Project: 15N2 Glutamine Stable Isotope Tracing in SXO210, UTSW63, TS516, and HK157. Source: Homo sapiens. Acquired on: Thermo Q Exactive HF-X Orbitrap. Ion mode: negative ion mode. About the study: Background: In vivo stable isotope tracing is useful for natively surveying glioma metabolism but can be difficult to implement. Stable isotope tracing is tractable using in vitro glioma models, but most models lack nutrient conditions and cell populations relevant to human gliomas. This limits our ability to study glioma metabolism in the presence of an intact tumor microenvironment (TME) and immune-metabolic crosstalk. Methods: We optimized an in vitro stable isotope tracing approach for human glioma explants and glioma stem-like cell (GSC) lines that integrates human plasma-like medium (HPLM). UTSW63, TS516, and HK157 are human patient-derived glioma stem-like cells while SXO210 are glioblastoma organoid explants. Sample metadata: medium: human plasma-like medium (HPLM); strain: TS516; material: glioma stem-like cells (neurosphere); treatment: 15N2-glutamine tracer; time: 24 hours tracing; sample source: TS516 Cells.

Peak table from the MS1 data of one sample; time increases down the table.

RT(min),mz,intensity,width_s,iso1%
7.69,132.886,1.6e5,6,-
7.69,236.928,1.4e5,7,-
7.69,242.961,1.4e5,6,-
7.69,165.837,1.3e5,8,-
7.69,484.879,9.4e4,7,-
7.69,439.875,9.3e4,6,-
7.69,436.889,7.5e4,7,-
7.71,257.924,8.3e5,8,-
7.71,276.931,6.2e5,8,-
7.71,259.920,5.0e5,9,-
7.71,130.889,5.0e5,7,-
7.71,329.922,4.9e5,9,-
7.71,380.905,4.8e5,8,32
7.71,128.892,4.4e5,7,-
7.71,87.009,4.3e5,7,-
7.71,302.928,2.9e5,8,-
7.71,140.976,2.7e5,6,-
7.71,112.999,2.6e5,15,-
7.71,379.909,2.5e5,7,-
7.71,356.915,2.5e5,7,23
7.71,146.866,2.0e5,8,-
7.71,286.880,1.9e5,6,-
7.71,163.840,1.6e5,9,-
7.71,87.972,1.6e5,6,-
7.71,200.951,1.5e5,7,-
7.71,434.892,1.3e5,9,-
7.71,288.877,1.2e5,6,-
7.71,362.894,1.1e5,5,-
7.71,89.969,1.0e5,6,-
7.71,277.931,9.7e4,7,-
7.71,277.941,8.6e4,5,-
7.71,125.946,8.5e4,5,-
7.71,384.831,8.4e4,32,-
7.73,346.891,4.8e5,8,-
7.73,117.019,4.6e5,10,-
7.73,108.012,4.5e5,7,-
7.73,127.051,3.4e5,3,-
7.73,348.888,2.5e5,7,-
7.73,321.003,2.2e5,11,-
7.73,224.854,2.2e5,13,-
7.73,412.072,1.8e5,7,-
7.73,246.057,1.8e5,14,-
7.73,131.035,1.5e5,9,-
7.73,275.935,1.5e5,8,-
7.73,315.041,1.5e5,9,-
7.73,278.937,1.3e5,7,-
7.73,355.919,1.1e5,6,-
7.73,483.882,7.6e4,5,-
7.73,164.839,7.4e4,7,-
7.73,384.986,6.2e4,5,-
7.73,368.993,5.8e4,9,-
7.73,113.061,4.6e4,18,-
7.75,331.071,8.4e5,9,13
7.75,336.898,8.3e5,9,-
7.75,209.934,7.3e5,5,-
7.75,232.924,6.8e5,8,-
7.75,286.912,6.7e5,10,-
7.75,283.029,6.5e5,9,-
7.75,311.912,5.9e5,8,-
7.75,135.945,3.9e5,13,-
7.75,234.931,3.7e5,8,-
7.75,124.009,3.6e5,10,-
7.75,133.988,3.5e5,10,-
7.75,406.902,3.4e5,9,-
7.75,102.019,3.0e5,26,-
7.75,440.871,2.2e5,7,47
7.75,335.902,2.1e5,6,-
7.75,96.987,2.0e5,11,-
7.75,74.940,1.7e5,8,-
7.75,272.089,1.7e5,10,-
7.75,132.946,1.3e5,13,-
7.75,94.942,1.1e5,7,-
7.75,300.891,9.5e4,25,-
7.75,129.032,8.9e4,8,-
7.75,144.030,7.1e4,13,-
7.75,385.109,6.9e4,13,-
7.75,115.003,4.9e4,11,-
7.77,197.940,6.9e5,7,-
7.77,197.958,5.1e5,9,-
7.77,174.964,5.0e5,3,-
7.77,125.006,4.6e5,5,-
7.77,254.938,4.4e5,9,-
7.77,231.018,4.4e5,7,-
7.77,306.076,3.4e5,10,-
7.77,231.010,2.9e5,5,-
7.77,214.974,2.8e5,15,-
7.77,211.931,2.4e5,10,-
7.77,116.035,2.4e5,14,-
7.77,285.989,2.3e5,17,-
7.77,96.015,2.2e5,10,-
7.77,168.043,1.7e5,7,-
7.77,125.004,1.7e5,7,-
7.77,321.966,1.6e5,7,-
7.77,217.027,1.6e5,8,-
7.77,282.033,1.6e5,9,-
7.77,239.924,1.6e5,8,-
7.77,215.028,1.6e5,19,-
7.77,150.889,1.4e5,19,-
7.77,173.057,1.3e5,8,-
7.77,111.947,1.3e5,7,-
7.77,173.968,1.3e5,8,-
7.77,233.934,1.2e5,7,-
7.77,287.911,1.0e5,7,-
7.77,224.956,8.8e4,14,-
7.77,81.953,7.8e4,7,-
7.77,72.488,7.5e4,10,-
7.77,396.115,7.4e4,8,-
7.77,346.933,7.2e4,9,-
7.77,255.938,6.5e4,7,-
7.79,183.963,7.7e5,8,-
7.79,378.097,5.3e5,6,26
7.79,405.092,5.1e5,5,-
7.79,218.033,5.1e5,6,-
7.79,87.009,4.6e5,9,-
7.79,173.081,4.1e5,5,-
7.79,321.049,3.9e5,7,-
7.79,318.051,3.8e5,6,-
7.79,273.000,3.5e5,6,-
7.79,170.833,2.9e5,7,-
7.79,379.135,2.6e5,6,-
7.79,199.937,2.6e5,7,-
7.79,245.114,2.4e5,7,-
7.79,159.984,2.1e5,7,-
7.79,215.090,2.0e5,8,-
7.79,351.976,1.9e5,6,-
7.79,176.961,1.9e5,9,-
7.79,328.962,1.9e5,5,-
7.79,115.999,1.7e5,6,-
7.79,299.024,1.7e5,8,-
7.79,142.051,1.5e5,17,-
7.79,315.854,1.5e5,8,-
7.79,293.175,1.4e5,11,-
7.79,241.921,1.3e5,7,-
7.79,136.891,1.2e5,6,-
7.79,143.010,1.1e5,8,-
7.79,327.181,1.1e5,14,-
7.79,161.981,1.1e5,6,-
7.79,225.015,9.5e4,10,-
7.79,148.015,8.4e4,16,-
7.79,96.952,8.0e4,8,-
7.79,132.030,7.4e4,11,-
7.79,77.587,6.1e4,13,-
7.81,132.954,5.8e5,5,-
7.81,292.058,3.6e5,5,-
7.81,134.894,2.6e5,14,-
7.81,576.030,1.4e5,9,-
7.81,350.017,1.3e5,3,-
7.81,299.965,1.3e5,10,-
7.81,373.813,1.2e5,7,-
7.81,169.029,1.2e5,10,-
7.81,219.033,1.2e5,7,-
7.81,313.857,1.1e5,7,-
7.81,105.019,1.0e5,5,-
7.81,122.024,9.2e4,13,-
7.81,92.930,8.4e4,16,-
7.81,389.787,6.9e4,10,-
7.81,355.842,5.3e4,7,-
7.83,323.037,3.9e5,8,-
7.83,367.105,2.5e5,7,-
7.83,275.054,1.0e5,13,-
7.83,217.003,1.0e5,15,-
7.83,126.031,9.8e4,31,-
7.85,146.059,8.0e5,10,-
7.85,101.072,3.1e5,10,-
7.85,125.035,3.0e5,10,-
7.85,107.025,2.9e5,8,-
7.85,325.125,2.6e5,10,-
7.85,127.053,2.5e5,5,-
7.85,136.991,1.0e5,21,-
7.85,84.045,9.7e4,10,-
7.85,82.030,8.6e4,7,-
7.85,201.077,6.6e4,8,-
7.85,736.034,5.3e4,8,-
7.87,260.979,2.4e5,8,-
7.87,220.991,2.3e5,8,-
7.87,262.976,2.0e5,7,-
7.87,291.131,1.8e5,6,-
7.87,276.953,1.4e5,8,-
7.87,341.108,1.2e5,13,-
7.87,320.934,1.1e5,3,-
7.87,243.038,1.1e5,7,-
7.87,278.950,1.0e5,7,-
7.87,334.912,9.8e4,15,-
7.87,327.013,8.4e4,8,-
7.87,722.058,8.2e4,7,-
7.87,129.032,7.4e4,6,-
7.87,394.867,7.4e4,7,-
7.87,184.984,6.7e4,12,-
7.87,171.066,6.7e4,8,-
7.87,268.801,6.2e4,5,-
7.87,350.885,5.8e4,5,-
7.87,284.975,5.3e4,6,-
7.87,139.015,4.3e4,12,-
7.88,218.994,4.6e5,8,-
7.88,662.102,2.2e5,9,43
7.88,371.071,1.9e5,6,-
7.88,720.060,1.1e5,10,-
7.88,336.909,1.1e5,8,-
7.88,151.061,8.7e4,24,-
7.88,562.035,8.5e4,8,-
